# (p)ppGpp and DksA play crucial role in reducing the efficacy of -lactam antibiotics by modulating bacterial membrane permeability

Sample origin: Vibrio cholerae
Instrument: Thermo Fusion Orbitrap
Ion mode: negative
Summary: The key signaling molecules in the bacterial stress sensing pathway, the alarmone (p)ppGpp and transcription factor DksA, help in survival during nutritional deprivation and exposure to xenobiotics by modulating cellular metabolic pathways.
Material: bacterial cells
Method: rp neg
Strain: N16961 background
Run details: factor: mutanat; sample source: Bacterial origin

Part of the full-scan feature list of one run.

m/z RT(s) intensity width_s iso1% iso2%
356.924 485 5.0e3 37 - -
153.056 487 1.9e4 5 - -
197.046 487 1.7e4 5 - -
548.200 487 1.5e4 7 - -
334.998 487 1.4e4 73 - -
292.006 487 1.3e4 66 - -
173.003 487 8.6e3 34 - -
159.103 487 6.7e3 46 - -
205.029 487 6.4e3 74 - -
249.905 487 6.4e3 85 - -
315.878 487 5.5e3 124 - -
656.886 487 4.7e3 90 - -
286.996 488 2.2e4 64 - -
350.928 488 1.9e4 138 - -
507.186 488 1.2e4 7 - -
236.999 488 6.2e3 78 - -
217.009 488 5.2e3 9 - -
396.921 488 4.7e3 21 - -
294.982 490 2.2e4 9 - -
90.993 490 1.8e4 7 - -
183.005 490 1.8e4 7 - -
213.016 490 1.0e4 34 - -
283.021 490 6.4e3 50 - -
344.911 490 6.2e3 122 - -
186.982 490 4.8e3 14 - -
211.000 492 2.5e4 67 - -
297.135 492 1.9e4 12 - -
340.900 492 1.2e4 114 - -
254.990 492 1.1e4 80 - -
396.891 492 8.3e3 99 - -
159.007 492 7.4e3 103 - -
544.862 492 5.9e3 39 - -
197.852 492 5.1e3 12 - -
395.909 494 2.6e4 174 - -
302.991 494 1.0e4 51 - -
291.986 494 1.0e4 21 - -
257.006 494 8.6e3 55 - -
224.979 494 8.1e3 30 - -
90.995 494 8.0e3 16 - -
530.867 494 7.5e3 57 - -
248.979 494 6.8e3 7 - -
193.051 494 6.1e3 12 - -
275.016 494 6.0e3 37 - -
286.976 494 5.4e3 12 - -
500.853 494 5.1e3 9 - -
199.098 494 4.8e3 11 - -
197.003 494 4.5e3 21 - -
148.970 496 2.0e4 277 - -
384.862 496 8.9e3 105 - -
332.922 496 7.9e3 94 - -
169.008 496 6.0e3 23 - -
320.982 496 5.7e3 11 - -
234.912 496 5.3e3 9 - -
265.011 497 9.9e3 32 - -
447.130 497 8.4e3 11 - -
331.022 497 6.7e3 82 - -
480.886 497 5.9e3 105 - -
367.919 497 5.6e3 55 - -
91.014 499 1.6e4 76 - -
170.987 499 1.5e4 57 - -
196.984 499 1.1e4 59 - -
155.010 499 7.9e3 144 - -
185.003 499 6.5e3 11 - -
640.840 499 5.1e3 9 - -
381.019 501 1.6e4 59 - -
325.988 501 9.2e3 37 - -
315.028 501 8.9e3 55 - -
232.984 501 6.2e3 14 - -
102.949 501 5.4e3 18 - -
309.997 503 2.9e4 25 - -
293.007 503 2.8e4 36 - -
288.937 503 9.3e3 76 - -
282.978 503 9.0e3 20 - -
372.902 503 7.9e3 76 - -
248.999 503 7.9e3 37 - -
142.992 503 7.5e3 55 - -
293.982 503 6.2e3 7 - -
259.934 504 3.4e4 245 - -
304.987 504 3.3e4 43 - -
319.003 504 2.8e4 68 - -
204.989 504 2.6e4 30 - -
208.984 504 2.2e4 23 - -
261.017 504 1.3e4 30 - -
413.026 504 1.2e4 50 - -
243.124 504 1.1e4 7 - -
277.008 504 7.9e3 18 - -
508.877 504 7.9e3 64 - -
324.017 504 7.4e3 37 - -
329.023 504 6.9e3 11 - -
269.042 504 5.9e3 20 - -
268.985 506 3.3e4 32 - -
333.018 506 2.0e4 69 - -
349.013 506 1.5e4 67 - -
236.979 506 1.4e4 39 - -
277.995 506 1.2e4 41 - -
440.889 506 8.9e3 94 - -
422.991 506 8.0e3 36 - -
367.907 506 7.0e3 296 - -
576.864 506 6.9e3 76 - -
225.016 506 6.5e3 20 - -
301.012 508 1.4e4 71 - -
486.903 508 1.0e4 167 - -
354.003 508 9.7e3 37 - -
363.029 508 8.6e3 67 - -
437.007 508 7.6e3 28 - -
329.007 508 6.7e3 37 - -
427.005 508 5.6e3 20 - -
274.996 510 2.4e4 36 - -
352.988 510 1.3e4 55 - -
272.981 510 1.2e4 39 - -
269.006 510 1.0e4 51 - -
444.891 510 8.4e3 57 - -
154.992 510 7.6e3 62 - -
514.893 512 2.7e4 138 - -
250.995 512 2.2e4 66 - -
227.011 512 2.1e4 76 - -
303.028 512 8.3e3 21 - -
300.992 513 2.8e4 28 - -
307.003 513 2.1e4 44 - -
255.026 513 2.0e4 46 - -
317.007 513 1.1e4 71 - -
459.011 513 8.1e3 14 - -
286.976 515 3.4e4 9 - -
288.992 515 3.1e4 68 - -
306.982 515 3.0e4 27 - -
447.130 515 2.2e4 7 - -
365.024 515 1.6e4 55 - -
232.915 515 1.5e4 128 - -
186.999 515 1.4e4 66 - -
309.014 515 1.2e4 25 - -
284.925 515 8.3e3 59 - -
521.855 515 8.0e3 82 - -
346.997 515 8.0e3 48 - -
228.964 515 7.3e3 98 - -
425.026 515 7.2e3 11 - -
545.229 515 7.0e3 14 - -
327.921 517 2.2e4 193 - -
255.922 517 2.0e4 165 - -
174.999 517 1.7e4 16 - -
207.005 517 1.6e4 78 - -
287.033 517 1.5e4 64 - -
91.014 517 1.4e4 21 - -
543.213 517 1.3e4 80 - -
175.959 517 1.3e4 213 - -
148.950 517 1.1e4 177 - -
248.979 517 7.6e3 14 - -
152.035 519 2.4e4 12 - -
215.922 519 2.2e4 101 - -
190.994 519 2.1e4 41 - -
368.890 519 2.0e4 110 - -
257.002 519 2.0e4 43 - -
325.013 519 1.8e4 25 - -
195.005 519 1.5e4 21 - -
159.979 519 1.5e4 287 - -
265.011 519 1.5e4 41 - -
253.011 519 1.4e4 50 - -
233.004 519 1.2e4 53 - -
504.865 519 1.1e4 89 - -
572.852 519 1.0e4 73 - -
313.881 519 9.4e3 96 - -
396.994 519 8.8e3 55 - -
453.868 519 8.2e3 83 - -
328.987 519 7.8e3 25 - -
324.012 519 7.8e3 44 - -
509.008 519 6.2e3 20 - -
230.900 519 5.9e3 14 - -
323.909 520 3.1e4 131 - -
469.913 520 2.7e4 153 - -
271.001 520 2.6e4 68 - -
394.891 520 2.0e4 288 - -
278.991 520 1.8e4 12 - -
379.931 520 1.7e4 130 - -
436.877 520 1.2e4 85 - -
385.880 520 1.0e4 99 - -
257.919 520 8.7e3 96 - -
242.986 522 3.2e4 39 - -
289.008 522 3.0e4 53 - -
339.009 522 2.9e4 48 - -
236.996 522 2.2e4 44 - -
321.018 522 1.6e4 55 - -
359.999 522 1.4e4 23 - -
269.022 522 1.1e4 41 - -
219.005 522 1.0e4 44 - -
357.994 522 9.3e3 36 - -
650.869 522 8.7e3 71 - -
498.916 522 8.4e3 69 - -
408.887 522 8.2e3 23 - -
118.992 522 7.1e3 53 - -
187.934 522 6.7e3 66 - -
369.036 524 3.2e4 52 - -
383.015 524 2.9e4 48 - -
260.997 524 2.7e4 36 - -
322.977 524 2.5e4 18 - -
294.999 524 2.4e4 25 - -
327.006 524 1.9e4 37 - -
263.012 524 1.7e4 48 - -
418.916 524 1.4e4 158 - -
285.017 524 1.4e4 59 - -
527.872 524 1.3e4 89 - -
312.992 524 1.2e4 34 - -
113.926 524 7.5e3 67 - -
311.013 526 3.2e4 23 - -
324.993 526 2.6e4 52 - -
269.002 526 2.5e4 57 - -
202.994 526 2.0e4 44 - -
284.981 526 9.2e3 39 - -
292.987 528 3.0e4 34 - -
342.983 528 2.1e4 18 - -
218.989 528 2.0e4 37 - -
319.039 528 2.0e4 57 - -
353.025 528 1.6e4 64 - -
300.968 528 1.4e4 11 - -
342.003 528 1.2e4 18 - -
477.038 528 1.0e4 36 - -
251.011 528 9.8e3 59 - -
301.048 528 9.4e3 44 - -
146.983 528 7.5e3 44 - -
252.991 529 2.4e4 57 - -
463.022 529 1.9e4 80 - -
331.003 529 1.8e4 57 - -
582.881 529 1.8e4 149 - -
463.896 529 1.7e4 131 - -
298.997 529 1.4e4 60 - -
200.998 529 1.2e4 53 - -
224.979 529 1.1e4 12 - -
289.028 529 1.1e4 23 - -
369.019 529 1.0e4 36 - -
375.985 529 9.9e3 48 - -
404.000 529 9.0e3 16 - -
205.009 531 1.4e4 66 - -
300.902 531 1.4e4 128 - -
371.015 533 2.9e4 53 - -
223.097 533 2.1e4 9 - -
380.999 533 2.1e4 43 - -
348.993 533 2.0e4 60 - -
92.928 533 1.4e4 123 - -
297.017 533 1.3e4 55 - -
277.011 533 1.1e4 34 - -
317.951 533 9.2e3 43 - -
799.454 533 7.7e3 11 - -
303.007 535 3.1e4 55 - -
401.042 535 2.0e4 50 - -
321.014 535 1.5e4 30 - -
229.009 535 1.4e4 21 - -
91.014 535 1.3e4 36 - -
445.032 535 1.2e4 53 - -
376.904 535 1.2e4 96 - -
371.993 535 9.5e3 28 - -
329.023 535 9.3e3 23 - -
393.894 535 8.3e3 73 - -
394.976 536 2.5e4 11 - -
366.984 536 1.6e4 59 - -
326.904 536 1.6e4 353 - -
429.037 536 1.4e4 52 - -
351.045 536 1.4e4 44 - -
402.985 536 1.2e4 46 - -
94.925 536 1.0e4 80 - -
347.034 536 9.7e3 41 - -
377.025 536 8.5e3 32 - -
287.012 538 3.2e4 43 - -
343.019 538 2.4e4 39 - -
255.006 538 2.2e4 55 - -
270.981 538 1.8e4 32 - -
317.023 538 1.7e4 64 - -
459.884 538 1.5e4 117 - -
90.994 538 1.4e4 21 - -
389.025 538 1.3e4 28 - -
424.012 538 1.2e4 30 - -
401.026 538 7.8e3 18 - -
274.992 540 3.3e4 30 - -
283.001 540 3.3e4 59 - -
415.021 540 3.0e4 45 - -
254.986 540 1.8e4 37 - -
235.000 540 1.3e4 66 - -
298.888 540 1.1e4 73 - -
325.906 540 1.1e4 94 - -
294.954 542 3.3e4 167 - -
344.996 542 2.9e4 37 - -
267.006 542 2.3e4 52 - -
318.999 542 1.9e4 41 - -
316.987 542 1.8e4 62 - -
243.956 542 1.8e4 138 - -
220.984 542 1.7e4 43 - -
359.993 542 1.7e4 9 - -
349.029 542 1.5e4 50 - -
216.937 542 1.3e4 69 - -
507.029 542 9.6e3 16 - -
595.859 542 8.7e3 64 - -
343.004 544 3.4e4 11 - -
335.014 544 3.2e4 68 - -
315.008 544 2.9e4 43 - -
221.082 544 2.6e4 5 - -
146.961 544 1.5e4 28 - -
301.008 544 1.4e4 36 - -
335.034 544 1.1e4 44 - -
325.029 544 9.6e3 16 - -
307.019 545 2.8e4 28 - -
442.894 545 2.8e4 76 - -
312.990 545 2.7e4 18 - -
339.005 545 2.5e4 43 - -
447.027 545 2.5e4 52 - -
286.992 545 2.5e4 32 - -
319.019 545 2.4e4 28 - -
293.003 545 1.8e4 37 - -
375.026 545 1.5e4 27 - -
461.043 545 1.3e4 28 - -
271.018 545 1.3e4 46 - -
385.031 545 1.3e4 52 - -
559.041 545 1.1e4 9 - -
442.002 545 1.1e4 11 - -
389.006 547 3.3e4 61 - -
272.997 547 3.1e4 48 - -
436.987 547 3.0e4 48 - -
162.982 547 2.7e4 11 - -
258.981 547 2.7e4 39 - -
174.002 547 2.3e4 115 - -
510.882 547 2.1e4 66 - -
292.983 547 1.8e4 18 - -
372.974 547 1.7e4 25 - -
296.890 547 1.6e4 75 - -
170.944 547 1.5e4 124 - -
430.928 547 1.5e4 75 - -
365.004 549 3.0e4 53 - -
367.020 549 2.8e4 57 - -
399.026 549 2.6e4 45 - -
391.897 549 2.3e4 131 - -
347.014 549 2.0e4 59 - -
308.916 549 1.8e4 110 - -
379.020 549 1.8e4 48 - -
313.010 549 1.6e4 50 - -
295.002 549 1.6e4 41 - -
359.013 549 1.6e4 34 - -
230.988 549 1.5e4 41 - -
397.031 549 1.5e4 44 - -
311.944 549 1.3e4 117 - -
352.912 549 1.2e4 76 - -
520.910 551 3.4e4 116 - -
296.978 551 2.7e4 14 - -
433.048 551 2.4e4 41 - -
537.901 551 1.9e4 151 - -
398.990 551 1.9e4 46 - -
339.025 551 1.8e4 21 - -
360.974 551 1.4e4 9 - -
249.964 551 1.2e4 64 - -
413.042 551 1.1e4 36 - -
331.018 551 9.4e3 18 - -
468.993 552 3.4e4 55 - -
421.011 552 2.6e4 62 - -
240.929 552 2.3e4 130 - -
479.034 552 1.8e4 45 - -
435.027 552 1.8e4 45 - -
299.012 552 1.6e4 50 - -
178.994 552 1.3e4 21 - -
404.981 554 2.4e4 39 - -
310.993 554 1.7e4 30 - -
391.020 554 1.6e4 21 - -
330.983 554 1.5e4 30 - -
415.058 554 1.4e4 28 - -
483.045 556 2.7e4 45 - -
497.024 556 2.7e4 53 - -
499.002 556 2.6e4 87 - -
480.993 556 2.4e4 64 - -
94.995 556 1.8e4 59 - -
280.986 556 1.8e4 18 - -
511.040 556 1.6e4 43 - -
543.046 556 1.5e4 16 - -
460.987 556 1.3e4 14 - -
449.043 556 1.2e4 11 - -
334.977 556 1.1e4 59 - -
363.025 556 1.0e4 12 - -
397.010 558 3.4e4 46 - -
449.023 558 3.2e4 52 - -
547.021 558 3.2e4 55 - -
317.003 558 3.0e4 48 - -
439.001 558 2.9e4 62 - -
290.987 558 2.8e4 52 - -
445.011 558 2.3e4 68 - -
453.018 558 2.3e4 57 - -
529.030 558 2.2e4 54 - -
486.984 558 2.0e4 55 - -
403.021 558 1.9e4 57 - -
448.986 558 1.9e4 75 - -
465.054 558 1.6e4 30 - -
425.023 558 1.6e4 46 - -
427.021 558 1.5e4 52 - -
411.026 558 1.4e4 39 - -
459.028 558 1.2e4 34 - -
491.033 558 1.1e4 11 - -
415.001 560 3.4e4 59 - -
394.994 560 2.8e4 48 - -
366.999 560 2.8e4 41 - -
312.992 560 2.2e4 20 - -
381.015 560 2.0e4 37 - -
461.023 560 2.0e4 43 - -
457.029 560 1.8e4 34 - -
336.989 560 1.2e4 14 - -
484.988 560 1.2e4 23 - -
609.038 560 1.2e4 18 - -
566.991 560 1.1e4 9 - -
533.042 561 3.2e4 45 - -
